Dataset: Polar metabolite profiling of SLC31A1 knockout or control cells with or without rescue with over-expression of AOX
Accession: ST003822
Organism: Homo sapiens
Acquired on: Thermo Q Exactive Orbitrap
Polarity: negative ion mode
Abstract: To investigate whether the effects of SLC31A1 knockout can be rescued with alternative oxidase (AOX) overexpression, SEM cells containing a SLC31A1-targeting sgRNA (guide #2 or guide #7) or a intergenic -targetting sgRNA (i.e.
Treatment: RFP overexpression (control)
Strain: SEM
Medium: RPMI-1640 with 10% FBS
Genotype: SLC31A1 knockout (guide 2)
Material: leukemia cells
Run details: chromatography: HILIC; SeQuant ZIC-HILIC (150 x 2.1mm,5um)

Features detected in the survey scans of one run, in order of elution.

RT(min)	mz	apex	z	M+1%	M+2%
5.43	594.979	6.6e5	-	-	-
5.43	150.002	1.3e6	-	-	-
5.43	197.481	1.0e6	-	-	-
5.43	175.982	7.3e5	-	-	-
5.43	111.994	6.9e5	-	-	-
5.43	243.985	6.9e5	-	-	-
5.43	618.960	6.8e5	-	-	-
5.43	812.923	6.5e5	-	-	-
5.43	263.973	4.5e5	-	-	-
5.45	258.025	6.4e5	-	-	-
5.45	259.949	2.3e5	-	-	-
5.46	194.011	6.6e5	-	-	-
5.46	112.987	5.2e5	-	-	-
5.48	395.159	7.8e5	-	-	-
5.48	395.065	7.7e5	-	-	-
5.48	189.992	1.1e6	-	-	-
5.48	261.062	4.0e5	-	-	-
5.50	258.084	6.1e5	-	-	-
5.53	395.188	1.1e6	-	-	-
5.53	140.992	5.2e5	-	-	-
5.55	306.843	5.5e5	-	-	-
5.56	230.008	7.9e5	-	-	-
5.56	145.014	7.3e5	-	-	-
5.56	186.957	5.7e5	-	-	-
5.56	273.999	4.2e5	-	-	-
5.58	292.965	8.3e5	-	-	-
5.58	263.973	5.9e5	-	-	-
5.58	335.016	4.1e5	-	-	-
5.58	88.107	3.8e5	-	-	-
5.60	395.927	6.2e5	-	-	-
5.60	259.949	2.2e5	-	-	-
5.61	126.968	1.4e6	-	-	-
5.61	159.030	1.1e6	-	-	-
5.61	235.978	8.5e5	-	-	-
5.61	122.025	7.8e5	-	-	-
5.61	262.983	7.8e5	-	-	-
5.61	167.988	5.0e5	-	-	-
5.63	128.035	1.1e6	-	-	-
5.63	214.995	1.0e6	-	-	-
5.63	147.020	7.3e5	-	-	-
5.63	108.003	5.3e5	-	-	-
5.63	244.007	4.0e5	-	-	-
5.63	78.906	4.0e5	-	-	-
5.65	87.996	8.5e5	-	-	-
5.65	353.975	6.3e5	-	-	-
5.65	258.025	6.0e5	-	-	-
5.67	338.958	9.1e5	-	-	-
5.68	277.992	1.4e6	-	-	-
5.68	273.999	3.6e5	-	-	-
5.70	257.872	1.6e6	-	-	-
5.70	141.019	1.3e6	-	-	-
5.70	189.992	6.2e5	-	-	-
5.70	415.010	6.1e5	-	-	-
5.70	212.018	5.7e5	-	-	-
5.70	261.990	5.6e5	-	-	-
5.70	306.842	4.0e5	-	-	-
5.72	306.939	2.9e5	-	-	-
5.73	145.014	1.6e6	-	-	-
5.73	154.996	1.0e6	-	-	-
5.75	395.927	7.4e5	-	-	-
5.75	306.957	6.2e5	-	-	-
5.75	303.957	2.8e5	-	-	-
5.75	394.758	1.5e6	-	-	-
5.75	101.024	7.5e5	-	-	-
5.75	277.009	4.1e5	-	-	-
5.77	302.015	2.5e5	-	-	-
5.78	85.030	1.3e6	-	-	-
5.78	395.995	8.5e5	-	-	-
5.78	71.014	5.5e5	-	-	-
5.78	230.995	4.4e5	-	-	-
5.80	102.020	9.2e5	-	-	-
5.80	416.947	7.9e5	-	-	-
5.80	257.866	6.4e5	-	-	-
5.80	154.048	4.5e5	-	-	-
5.80	257.937	4.4e5	-	-	-
5.82	394.743	9.1e5	-	-	-
5.82	391.034	5.5e5	-	-	-
5.83	87.009	9.6e5	-	-	-
5.83	188.984	5.0e5	-	-	-
5.83	353.975	4.5e5	-	-	-
5.85	586.993	1.2e6	-	-	-
5.85	232.986	8.6e5	-	-	-
5.85	154.004	8.3e5	-	-	-
5.85	108.004	7.6e5	-	-	-
5.85	122.025	6.9e5	-	-	-
5.85	310.978	3.2e5	-	-	-
5.88	106.996	1.4e6	-	-	-
5.88	759.975	7.1e5	-	-	-
5.88	307.129	4.5e5	-	-	-
5.90	154.996	9.8e5	-	-	-
5.90	152.985	8.2e5	-	-	-
5.90	243.990	5.0e5	-	-	-
5.90	180.988	4.7e5	-	-	-
5.90	78.906	3.8e5	-	-	-
5.92	257.873	1.5e6	-	-	-
5.92	198.002	7.8e5	-	-	-
5.92	214.995	6.9e5	-	-	-
5.92	587.996	4.1e5	-	-	-
5.95	201.021	9.3e5	-	-	-
5.95	795.941	5.5e5	-	-	-
